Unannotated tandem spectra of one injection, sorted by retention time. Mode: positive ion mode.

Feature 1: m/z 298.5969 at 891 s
281.0849: 999, 279.1806: 275, 255.3178: 485, 254.2095: 261, 253.0571: 223, 251.1781: 310, 240.1208: 223, 238.2402: 228, 235.1156: 838, 177.2091: 245, 175.0183: 348, 156.0838: 185, 153.1466: 427, 147.0532: 641

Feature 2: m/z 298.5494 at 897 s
281.0852: 375, 280.1157: 553, 279.1905: 351, 268.2094: 316, 254.2151: 999, 252.0533: 459, 239.0994: 560, 233.2717: 182, 228.7409: 349, 198.9704: 164, 195.1782: 145, 176.9901: 134, 145.1149: 161, 113.1427: 131

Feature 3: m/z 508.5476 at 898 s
493.3534: 288, 492.4197: 284, 491.3998: 999, 490.3746: 24, 490.1739: 20, 489.3499: 24, 463.3870: 25, 461.3135: 37, 306.2031: 22, 283.1576: 49, 211.0507: 26

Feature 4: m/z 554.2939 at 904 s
538.3079: 87, 537.4473: 63, 537.3036: 430, 536.4200: 239, 535.3515: 804, 534.3616: 58, 507.3164: 48, 495.4149: 56, 371.1845: 117, 327.1733: 127, 300.2994: 195, 299.3035: 188, 298.3441: 999, 282.3315: 77

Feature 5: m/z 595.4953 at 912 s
585.8793: 35, 579.2961: 255, 578.2701: 87, 577.3539: 113, 576.3877: 43, 463.2632: 36, 392.7741: 36, 327.0726: 34, 314.2015: 189, 313.1805: 999, 271.1072: 145, 255.0937: 350, 214.0532: 31, 213.1810: 31

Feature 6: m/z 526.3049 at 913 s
510.2553: 183, 509.3003: 948, 508.4554: 167, 507.3198: 120, 415.2748: 44, 400.2563: 127, 399.1566: 515, 328.1170: 58, 327.1537: 999, 283.1337: 50, 270.2572: 63, 255.1653: 71, 239.1025: 78, 151.0970: 155

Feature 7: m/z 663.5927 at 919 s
608.2961: 260, 607.3207: 999, 553.2764: 34, 552.2894: 325, 551.3102: 864, 497.3066: 26, 496.2873: 167, 495.2753: 271, 489.3981: 52, 405.2554: 33, 283.3508: 51

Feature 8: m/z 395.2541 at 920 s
378.3028: 160, 377.2856: 999, 335.2680: 89, 325.2170: 101, 323.2650: 176, 322.2858: 96, 312.2139: 121, 311.1921: 618, 307.2612: 135, 293.2538: 156, 269.1905: 258, 268.1643: 101, 251.1674: 225, 134.1070: 271

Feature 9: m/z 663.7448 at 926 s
609.3269: 21, 608.2938: 296, 607.7085: 34, 607.2997: 999, 553.2593: 75, 552.2709: 368, 551.9642: 27, 551.7778: 21, 551.3132: 838, 497.2283: 48, 496.2775: 225, 495.2436: 216

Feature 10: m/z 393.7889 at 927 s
377.3012: 93, 335.2408: 171, 311.1939: 73, 309.1350: 54, 269.1470: 388, 268.1754: 999, 267.1798: 206, 251.1615: 73, 241.1286: 46, 225.1394: 44, 223.2025: 42, 213.1889: 51, 211.1631: 52, 199.0952: 86

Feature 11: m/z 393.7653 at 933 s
377.2477: 420, 375.2998: 74, 335.2576: 159, 311.2192: 220, 309.1884: 87, 293.2137: 119, 283.2120: 68, 269.1713: 454, 268.1732: 999, 267.1619: 211, 251.1771: 127, 211.1436: 117, 199.1148: 110, 195.1429: 73

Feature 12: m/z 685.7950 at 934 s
673.5530: 210, 669.4432: 410, 668.4548: 526, 647.3890: 206, 599.0853: 266, 559.3969: 217, 546.4601: 225, 515.4044: 209, 515.2033: 477, 495.4008: 405, 430.0987: 303, 429.0622: 999, 428.1880: 277, 425.2369: 228

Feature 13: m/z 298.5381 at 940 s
296.3657: 408, 281.1550: 999, 280.3432: 453, 279.0939: 518, 278.2143: 482, 261.2414: 645, 254.2076: 329, 253.0217: 318, 252.8722: 678, 234.1779: 330, 220.8661: 559, 187.0738: 378, 125.1563: 676, 101.0218: 334

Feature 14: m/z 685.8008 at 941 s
676.5945: 305, 672.8973: 179, 669.3602: 189, 668.3916: 484, 667.4338: 272, 615.4432: 432, 515.3623: 254, 432.1037: 181, 431.1079: 217, 429.9767: 356, 429.0590: 999, 428.2961: 175, 355.0067: 213, 233.1845: 307

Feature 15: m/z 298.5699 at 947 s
281.0844: 999, 280.1241: 245, 256.2388: 170, 253.1302: 729, 250.1468: 209, 246.0841: 175, 242.1156: 264, 237.0527: 170, 235.0598: 183, 228.8966: 344, 228.1151: 249, 207.0838: 341, 159.1663: 258, 123.0836: 195

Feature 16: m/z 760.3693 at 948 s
732.4710: 49, 679.3315: 70, 674.4715: 39, 614.4352: 37, 558.4182: 42, 499.3517: 88, 498.3795: 444, 482.4640: 47, 481.3773: 303, 480.3504: 999, 479.2654: 41, 429.0754: 81, 367.1375: 37, 233.1619: 57

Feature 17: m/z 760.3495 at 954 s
747.6271: 25, 541.3164: 29, 500.3421: 39, 499.2613: 50, 498.3900: 373, 483.2636: 28, 482.3818: 79, 481.3307: 169, 480.3419: 999, 478.3234: 43, 436.4134: 38, 429.1236: 41, 354.9575: 28, 236.1176: 52

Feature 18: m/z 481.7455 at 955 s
466.3127: 49, 465.3122: 393, 464.4090: 47, 463.3387: 59, 453.3283: 28, 356.1652: 204, 355.1878: 999, 326.2029: 51, 325.1847: 128, 284.2057: 29, 283.1429: 172, 177.0347: 26

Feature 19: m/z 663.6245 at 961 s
644.5878: 23, 609.2633: 29, 608.3118: 293, 607.9440: 39, 607.3264: 999, 575.3217: 22, 553.2987: 32, 552.3182: 279, 551.9226: 25, 551.3294: 854, 496.2686: 145, 495.2577: 259

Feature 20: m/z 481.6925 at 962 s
466.3579: 236, 465.3178: 999, 464.4185: 87, 463.3781: 142, 435.3290: 29, 356.2410: 34, 355.1830: 194, 325.2137: 41, 315.3018: 34, 284.1465: 99, 283.1497: 526, 271.1870: 37, 239.1389: 34, 226.2190: 43

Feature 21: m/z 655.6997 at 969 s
640.2903: 29, 635.8987: 22, 554.4949: 22, 469.8056: 26, 377.1923: 21, 376.2249: 34, 375.2774: 184, 337.1765: 25, 320.2424: 195, 319.2278: 999, 317.2572: 34

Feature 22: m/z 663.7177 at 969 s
650.8283: 29, 609.3372: 43, 608.3029: 311, 607.3126: 999, 576.2657: 29, 575.3657: 85, 553.2970: 38, 552.2675: 385, 551.2962: 837, 543.3690: 40, 497.2430: 30, 496.2736: 174, 495.2613: 253, 297.3027: 91

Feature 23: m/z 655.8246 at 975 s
640.2952: 153, 637.3658: 112, 636.5278: 79, 620.3992: 64, 619.4154: 63, 587.4286: 61, 467.4393: 72, 429.2552: 69, 375.2509: 305, 374.2635: 68, 320.1292: 99, 319.2031: 999, 317.2421: 67, 307.2692: 83

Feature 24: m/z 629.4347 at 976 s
618.8052: 144, 612.2228: 179, 611.4095: 523, 516.2659: 105, 467.4486: 121, 416.2467: 95, 415.1747: 999, 373.2482: 107, 355.1993: 113, 319.2040: 136, 317.1834: 120, 309.2664: 108, 293.2151: 353, 281.1892: 156

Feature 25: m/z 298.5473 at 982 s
282.9648: 607, 280.2274: 999, 279.2763: 176, 279.0170: 133, 277.9907: 384, 270.2195: 407, 255.1471: 165, 253.1810: 169, 252.7419: 465, 239.2719: 379, 238.0526: 281, 235.1469: 127, 229.0514: 110, 167.1807: 565

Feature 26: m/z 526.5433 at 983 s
511.3057: 80, 510.3356: 363, 509.9433: 42, 509.3331: 991, 508.5577: 36, 508.2772: 68, 507.3823: 37, 328.1369: 168, 327.1670: 999, 314.9835: 30, 283.1827: 48, 270.3369: 53, 221.0493: 52, 177.0570: 69

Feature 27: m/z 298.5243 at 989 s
280.2560: 386, 279.1540: 108, 268.3281: 156, 254.1108: 77, 245.9906: 326, 238.0232: 999, 219.1992: 42, 197.9893: 96, 184.1157: 172, 175.1418: 964, 174.9101: 209, 143.0530: 370

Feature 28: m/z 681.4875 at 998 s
679.3065: 674, 663.2910: 999, 662.4282: 740, 660.3634: 423, 616.3979: 489, 599.1698: 452, 562.3666: 500, 545.3569: 442, 543.2864: 620, 481.7103: 432, 465.0191: 497, 444.6636: 478, 371.1780: 420, 291.1599: 426

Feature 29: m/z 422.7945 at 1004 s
407.3030: 143, 406.3401: 53, 405.3206: 159, 351.2739: 65, 350.2697: 164, 338.2655: 56, 337.2634: 393, 336.2675: 999, 322.2107: 112, 296.2542: 81, 239.1256: 81, 148.1320: 160, 135.0948: 53, 134.1412: 223

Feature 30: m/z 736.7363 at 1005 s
574.4995: 302, 558.4591: 157, 557.4677: 126, 556.5245: 460, 539.4812: 305, 538.5048: 958, 498.3355: 129, 481.3564: 132, 480.3583: 509, 474.4042: 455, 457.4042: 287, 456.3900: 999, 276.2925: 184, 236.1455: 205

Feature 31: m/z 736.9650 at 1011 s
574.4709: 36, 556.5283: 50, 538.5085: 93, 499.3712: 30, 498.3730: 175, 482.3900: 34, 481.3501: 164, 480.3833: 562, 475.4094: 106, 474.3899: 518, 457.3658: 203, 456.3808: 999, 369.2840: 25, 236.1658: 197

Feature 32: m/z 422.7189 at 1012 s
407.2547: 117, 406.2813: 29, 405.2417: 92, 364.3089: 27, 351.3516: 30, 351.1875: 52, 350.2560: 113, 338.2987: 47, 337.2618: 329, 336.2364: 999, 322.2407: 108, 239.1181: 70, 148.1302: 125, 134.1572: 81

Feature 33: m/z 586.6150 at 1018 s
532.3324: 39, 531.3494: 269, 530.3414: 999, 476.3486: 71, 475.3069: 327, 474.3398: 720

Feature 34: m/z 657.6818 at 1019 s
641.3544: 70, 640.3759: 32, 640.1693: 27, 639.4140: 41, 620.4260: 39, 459.2820: 57, 377.2538: 133, 376.3044: 32, 375.2843: 109, 337.2846: 30, 323.1293: 39, 322.2052: 181, 321.2164: 999, 319.2221: 187

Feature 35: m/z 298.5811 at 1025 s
281.0893: 597, 280.1462: 309, 279.1056: 815, 278.1781: 277, 270.2094: 492, 264.1155: 558, 262.9669: 999, 253.1096: 307, 252.0220: 527, 235.0844: 429, 198.9284: 185, 142.9576: 165, 124.0531: 271, 112.0646: 348

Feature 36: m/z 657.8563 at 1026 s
641.3869: 103, 640.3715: 51, 459.1676: 244, 377.2133: 242, 376.2483: 48, 375.2778: 216, 367.3311: 56, 322.2254: 165, 321.2324: 999, 320.1966: 66, 319.2123: 473, 309.3130: 97, 305.2176: 69, 233.0538: 107

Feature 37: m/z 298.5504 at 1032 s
281.8032: 432, 280.7787: 806, 280.3270: 999, 279.1486: 625, 270.3342: 304, 244.1158: 430, 239.0845: 219, 238.1156: 410, 236.7718: 418, 213.1469: 318, 200.2094: 240, 186.9284: 350, 174.9654: 207, 133.0603: 312

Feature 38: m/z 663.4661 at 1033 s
608.3200: 248, 607.3317: 999, 552.2415: 291, 551.7465: 25, 551.2808: 923, 544.3557: 28, 543.3170: 41, 496.2599: 163, 495.2876: 264, 405.1728: 22, 398.6797: 27, 385.8982: 23, 269.2354: 28, 233.0590: 25

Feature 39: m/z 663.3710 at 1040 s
651.8019: 24, 647.2280: 31, 608.2980: 270, 607.3141: 999, 552.2899: 317, 551.7254: 20, 551.2794: 793, 544.3992: 25, 543.4034: 47, 496.2676: 177, 495.2519: 330, 483.2911: 23, 284.9225: 25, 269.3348: 23

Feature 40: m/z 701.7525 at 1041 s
675.4058: 610, 674.4119: 999, 606.3657: 632, 503.3345: 979, 484.3287: 592, 483.1426: 577, 452.7881: 585, 444.7440: 619, 425.3214: 630, 349.0353: 621, 319.7442: 658, 309.3386: 724, 307.3193: 643, 291.1301: 784

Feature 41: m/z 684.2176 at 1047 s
431.0538: 24, 430.0017: 231, 429.0366: 999, 375.2246: 30, 374.8332: 42, 361.2426: 23, 360.0174: 31, 358.9915: 50, 355.9832: 58, 355.0551: 190, 324.9995: 35, 295.0823: 26, 285.0006: 28, 268.9636: 46

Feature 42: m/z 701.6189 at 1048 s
683.4855: 332, 621.3364: 305, 483.2598: 381, 473.8103: 292, 465.2053: 483, 445.0537: 391, 435.2099: 409, 428.9965: 421, 425.2468: 299, 371.0484: 392, 362.2939: 360, 355.0353: 999, 268.8779: 296, 233.1059: 776

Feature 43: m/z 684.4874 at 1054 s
431.0445: 109, 430.0128: 307, 429.0302: 999, 375.0816: 32, 363.8090: 27, 361.1709: 30, 360.8207: 27, 360.1974: 47, 358.9643: 61, 357.0405: 29, 356.0360: 66, 355.0413: 245, 324.9529: 44, 268.9453: 72

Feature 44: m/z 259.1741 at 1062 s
252.7484: 34, 243.8769: 36, 241.1576: 54, 240.1580: 187, 233.8663: 51, 230.1622: 109, 217.1142: 43, 207.1556: 27, 187.0148: 58, 185.9861: 31, 173.9666: 999, 158.1361: 77, 143.8966: 29, 108.0787: 62

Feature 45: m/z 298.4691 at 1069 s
288.1469: 264, 281.0202: 576, 280.8041: 275, 279.9998: 279, 279.3147: 518, 275.8047: 391, 273.7151: 318, 263.0529: 504, 252.8035: 928, 250.9416: 729, 239.0531: 253, 216.9592: 300, 186.9332: 999, 179.0531: 371

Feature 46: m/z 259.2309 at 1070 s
243.8079: 132, 242.0661: 62, 241.7689: 31, 240.7940: 27, 240.1141: 204, 237.0908: 28, 233.8337: 80, 230.1966: 51, 210.1156: 32, 187.0217: 45, 186.0218: 30, 173.9974: 999, 147.0974: 34, 122.0219: 41

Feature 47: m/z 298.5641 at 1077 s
296.8104: 797, 295.0162: 723, 281.0845: 999, 280.1601: 575, 279.2009: 705, 277.9513: 908, 276.8438: 794, 275.8033: 747, 271.1131: 617, 243.1722: 697, 227.1576: 927, 170.8969: 604, 150.0348: 711, 133.0375: 856

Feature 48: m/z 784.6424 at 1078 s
766.6535: 489, 766.3954: 591, 764.5763: 490, 761.7974: 689, 745.4157: 549, 739.4623: 446, 737.4373: 445, 736.3751: 980, 722.4468: 999, 599.5890: 558, 598.4158: 745, 587.1503: 538, 502.2289: 558, 501.2180: 942

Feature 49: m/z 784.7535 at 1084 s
764.4353: 999, 743.3465: 877, 738.2083: 594, 725.4961: 599, 723.5144: 978, 722.4875: 623, 678.3350: 566, 630.0844: 674, 599.4293: 837, 598.3358: 956, 522.2875: 558, 504.3004: 832, 502.3683: 607, 502.0342: 543

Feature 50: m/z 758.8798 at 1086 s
740.5626: 417, 739.5358: 439, 739.2185: 187, 738.5170: 999, 722.3297: 155, 712.3909: 164, 588.1884: 394, 576.4277: 154, 503.0708: 147, 502.3294: 149, 429.0169: 305, 414.9675: 212, 344.0908: 157, 298.9766: 158

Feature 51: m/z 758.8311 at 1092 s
740.4577: 189, 739.5706: 250, 739.3322: 282, 738.5480: 999, 700.8154: 152, 659.3637: 345, 588.1383: 298, 576.4945: 230, 505.2860: 148, 430.0344: 173, 428.9765: 280, 355.0197: 149, 298.9829: 143, 266.8621: 165

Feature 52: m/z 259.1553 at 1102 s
252.7225: 65, 250.1879: 53, 241.7611: 133, 239.8092: 122, 239.1108: 131, 236.7665: 151, 235.8380: 519, 233.8128: 89, 230.8089: 60, 230.2537: 128, 216.8348: 70, 212.9621: 106, 193.8654: 51, 173.9830: 999

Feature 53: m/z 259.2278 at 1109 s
252.1655: 141, 249.0538: 146, 241.8028: 278, 241.1455: 180, 240.8677: 123, 240.1305: 159, 239.8406: 144, 236.9346: 105, 235.7774: 788, 223.0217: 98, 216.8973: 230, 212.8997: 238, 173.9954: 999, 100.1200: 152

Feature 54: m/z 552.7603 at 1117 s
523.5710: 234, 523.1866: 99, 522.7667: 77, 494.2923: 82, 493.0053: 112, 492.2952: 146, 491.9382: 87, 490.6753: 75, 490.3692: 104, 473.1698: 73, 471.6855: 70, 362.8741: 139, 361.9117: 999, 359.8764: 113

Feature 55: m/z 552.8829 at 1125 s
523.7820: 114, 523.4531: 329, 522.6821: 94, 499.1364: 83, 497.4109: 74, 493.4344: 98, 492.9899: 146, 492.5346: 159, 492.2475: 150, 491.9452: 113, 491.3203: 149, 474.2972: 100, 362.8354: 140, 361.8845: 999

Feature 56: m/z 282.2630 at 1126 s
266.2762: 163, 265.1793: 804, 263.1096: 187, 259.7988: 207, 248.2359: 220, 247.2213: 999, 241.8533: 134, 237.0056: 142, 226.0320: 295, 224.1474: 130, 163.1506: 230, 149.0924: 173, 135.1095: 145, 123.0931: 142

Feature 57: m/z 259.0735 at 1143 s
241.8423: 993, 241.1782: 390, 240.1563: 213, 239.9584: 306, 236.8966: 212, 235.8223: 999, 230.0868: 218, 222.0532: 241, 218.9282: 258, 214.0842: 299, 211.0840: 272, 184.1156: 341, 160.1469: 733, 146.9906: 444

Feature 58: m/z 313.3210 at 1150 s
306.1819: 329, 297.2018: 360, 295.2640: 433, 289.2719: 685, 283.2405: 344, 276.2405: 510, 270.2843: 608, 257.2014: 576, 243.2406: 353, 187.0156: 342, 163.1617: 546, 127.0844: 453, 123.1635: 999, 109.1227: 684

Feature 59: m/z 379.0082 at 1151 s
362.1782: 348, 352.0211: 375, 309.2969: 864, 295.1932: 558, 293.2206: 999, 269.1689: 668, 254.0971: 518, 253.1553: 655, 251.1378: 781, 199.0857: 782, 197.1187: 475, 185.1295: 438, 159.0990: 638, 157.1008: 588

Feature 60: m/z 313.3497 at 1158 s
310.3659: 410, 309.7407: 286, 308.8351: 418, 295.1077: 450, 294.1161: 639, 292.8969: 289, 258.2426: 517, 257.2424: 996, 239.1153: 912, 238.7771: 381, 237.2285: 485, 189.9281: 397, 137.1250: 381, 109.1049: 999

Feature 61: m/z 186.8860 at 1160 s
181.8636: 113, 177.0844: 89, 163.9215: 398, 161.9267: 315, 159.9919: 666, 159.0501: 181, 156.9782: 191, 155.9594: 62, 143.9020: 413, 142.9807: 145, 141.8999: 999, 141.0410: 260, 135.9637: 241, 115.0171: 579

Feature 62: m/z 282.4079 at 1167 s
280.8163: 122, 265.1794: 990, 263.2335: 229, 259.8697: 160, 248.1580: 234, 247.1998: 999, 241.8587: 226, 195.1592: 167, 177.1756: 184, 167.1327: 213, 163.1378: 134, 149.1111: 126, 135.1683: 120, 127.9966: 138

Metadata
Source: Fungi
Mass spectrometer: amaZon X
Preparation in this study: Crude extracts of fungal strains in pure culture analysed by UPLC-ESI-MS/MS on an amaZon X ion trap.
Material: crude extract of pure fungal culture
Method: UPLC-ESI-MS/MS, amaZon X
Setting: root endosphere isolate
Data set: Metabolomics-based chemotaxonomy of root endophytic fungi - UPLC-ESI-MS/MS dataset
